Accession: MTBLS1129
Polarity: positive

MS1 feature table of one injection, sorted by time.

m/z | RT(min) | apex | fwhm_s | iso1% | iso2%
497.268 | 1.97 | 5.3e3 | 2 | - | -
145.000 | 1.97 | 3.9e3 | 4 | - | -
305.085 | 1.98 | 8.8e3 | 2 | - | -
218.151 | 1.98 | 7.5e3 | 10 | 16 | -
328.697 | 1.98 | 5.8e3 | 2 | 47 | -
377.141 | 1.98 | 7.3e3 | 2 | - | -
408.220 | 1.98 | 7.1e3 | 2 | 49 | -
509.221 | 1.99 | 9.9e3 | 2 | 48 | -
487.235 | 1.99 | 6.9e3 | 2 | 44 | -
239.966 | 1.99 | 5.7e3 | 8 | - | -
327.051 | 1.99 | 5.3e3 | 2 | - | -
168.024 | 1.99 | 3.7e3 | 24 | - | -
843.865 | 1.99 | 1.9e4 | 3 | 19 | -
430.421 | 1.99 | 1.9e4 | 3 | - | -
439.424 | 1.99 | 1.3e4 | 2 | - | -
147.033 | 1.99 | 3.6e3 | 2 | - | -
217.104 | 2.00 | 1.2e4 | 6 | - | -
481.188 | 2.00 | 1.1e4 | 5 | 17 | 12
359.540 | 2.00 | 7.7e3 | 2 | - | -
859.838 | 2.00 | 4.7e3 | 3 | - | -
430.919 | 2.00 | 4.1e3 | 2 | - | -
255.010 | 2.00 | 3.5e3 | 3 | - | -
292.685 | 2.00 | 4.9e3 | 2 | - | -
349.227 | 2.00 | 4.6e3 | 2 | - | -
364.874 | 2.01 | 1.6e4 | 2 | 66 | -
198.938 | 2.02 | 1.9e4 | 1 | - | -
88.954 | 2.02 | 1.5e4 | 2 | - | -
188.918 | 2.02 | 1.3e4 | 2 | - | -
77.037 | 2.02 | 1.3e4 | 1 | - | -
318.875 | 2.02 | 1.1e4 | 3 | - | -
350.832 | 2.02 | 1.1e4 | 2 | - | -
259.989 | 2.02 | 8.6e3 | 2 | - | -
231.907 | 2.02 | 8.2e3 | 56 | - | -
86.095 | 2.02 | 5.2e3 | 2 | - | -
229.141 | 2.02 | 4.0e3 | 12 | - | -
317.052 | 2.02 | 3.9e3 | 1 | - | -
282.136 | 2.02 | 3.6e3 | 2 | - | -
272.933 | 2.02 | 7.2e3 | 3 | - | -
219.132 | 2.02 | 6.4e3 | 2 | - | -
332.197 | 2.02 | 5.4e3 | 3 | - | -
218.974 | 2.02 | 5.1e3 | 5 | - | -
182.984 | 2.02 | 3.8e3 | 64 | - | -
220.020 | 2.02 | 3.8e3 | 3 | - | -
430.228 | 2.03 | 9.1e3 | 2 | 26 | -
165.046 | 2.03 | 7.8e3 | 44 | - | -
272.676 | 2.03 | 7.8e3 | 3 | - | -
285.152 | 2.03 | 6.5e3 | 2 | - | -
403.712 | 2.03 | 5.6e3 | 2 | 47 | -
126.991 | 2.03 | 5.5e3 | 62 | - | -
438.208 | 2.03 | 4.5e3 | 3 | - | -
517.262 | 2.03 | 4.1e3 | 2 | - | -
470.701 | 2.03 | 4.0e3 | 2 | - | -
370.729 | 2.03 | 3.6e3 | 2 | - | -
297.804 | 2.04 | 9.0e3 | 2 | - | -
334.648 | 2.04 | 5.8e3 | 2 | - | -
352.199 | 2.04 | 5.1e3 | 2 | - | -
630.339 | 2.04 | 4.3e3 | 2 | 44 | -
220.023 | 2.04 | 3.8e3 | 4 | - | -
201.122 | 2.04 | 4.3e3 | 4 | - | -
407.686 | 2.04 | 3.6e3 | 2 | 46 | -
518.260 | 2.04 | 3.5e3 | 2 | 49 | -
214.582 | 2.05 | 6.0e3 | 2 | - | -
526.285 | 2.05 | 4.2e3 | 2 | 67 | -
247.128 | 2.05 | 4.0e3 | 2 | - | -
390.211 | 2.05 | 1.9e4 | 2 | - | -
472.238 | 2.05 | 1.1e4 | 2 | - | -
170.059 | 2.05 | 9.2e3 | 2 | - | -
335.430 | 2.06 | 3.7e3 | 3 | - | -
502.248 | 2.07 | 1.8e4 | 2 | 25 | -
377.670 | 2.07 | 1.4e4 | 2 | 42 | -
716.381 | 2.07 | 5.8e3 | 2 | - | -
447.238 | 2.07 | 3.7e3 | 2 | - | -
273.951 | 2.07 | 1.0e4 | 3 | - | -
395.909 | 2.08 | 4.0e3 | 2 | 76 | -
360.205 | 2.08 | 3.9e3 | 2 | 65 | -
405.158 | 2.08 | 1.8e4 | 2 | 21 | -
361.170 | 2.08 | 8.0e3 | 2 | - | -
340.074 | 2.08 | 6.3e3 | 2 | - | -
222.058 | 2.09 | 4.3e3 | 2 | 27 | -
302.196 | 2.09 | 6.7e3 | 2 | - | -
218.974 | 2.09 | 5.2e3 | 19 | - | -
403.715 | 2.09 | 4.1e3 | 2 | - | -
274.965 | 2.09 | 3.8e3 | 3 | - | -
272.936 | 2.10 | 7.2e3 | 4 | - | -
305.852 | 2.10 | 5.3e3 | 2 | - | -
112.006 | 2.10 | 3.9e3 | 262 | - | -
448.240 | 2.10 | 1.1e4 | 2 | - | -
383.024 | 2.10 | 6.2e3 | 2 | - | -
221.653 | 2.10 | 5.1e3 | 2 | - | -
181.069 | 2.10 | 4.9e3 | 2 | - | -
439.181 | 2.10 | 3.7e3 | 2 | - | -
220.117 | 2.11 | 1.5e4 | 2 | - | -
242.097 | 2.11 | 5.5e3 | 2 | - | -
282.143 | 2.11 | 5.2e3 | 3 | - | -
203.138 | 2.11 | 4.9e3 | 2 | - | -
168.024 | 2.11 | 4.2e3 | 7 | - | -
243.596 | 2.11 | 3.6e3 | 2 | - | -
239.966 | 2.12 | 6.4e3 | 6 | - | -
449.208 | 2.12 | 3.7e3 | 2 | - | -
382.160 | 2.12 | 2.4e4 | 2 | 18 | -
